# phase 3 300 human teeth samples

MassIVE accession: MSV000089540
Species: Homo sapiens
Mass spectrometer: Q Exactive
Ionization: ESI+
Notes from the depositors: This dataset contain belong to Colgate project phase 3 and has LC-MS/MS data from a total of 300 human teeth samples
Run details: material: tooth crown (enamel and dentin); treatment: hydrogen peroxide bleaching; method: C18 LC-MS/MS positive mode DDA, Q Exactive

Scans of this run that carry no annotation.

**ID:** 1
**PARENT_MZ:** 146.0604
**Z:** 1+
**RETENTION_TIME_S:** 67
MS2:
146.0605(100%)
//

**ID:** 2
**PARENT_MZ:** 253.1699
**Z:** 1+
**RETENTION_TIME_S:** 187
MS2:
68.0499(1%)
70.0655(3%)
72.0812(1%)
84.0807(1%)
107.0864(1%)
109.0647(1%)
115.0756(3%)
123.0810(1%)
125.0598(1%)
152.1075(2%)
175.1129(2%)
187.8172(1%)
195.1017(2%)
207.1503(2%)
235.1439(3%)
253.1705(100%)
//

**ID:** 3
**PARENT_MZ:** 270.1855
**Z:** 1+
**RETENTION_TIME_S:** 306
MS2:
60.0375(1%)
69.0702(1%)
95.0857(1%)
107.9671(2%)
115.0755(1%)
123.0809(1%)
159.0688(1%)
184.0765(1%)
185.0838(2%)
256.8163(1%)
270.1855(100%)
//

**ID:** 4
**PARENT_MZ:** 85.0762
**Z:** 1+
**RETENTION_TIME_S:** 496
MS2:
68.0498(25%)
85.0762(100%)
//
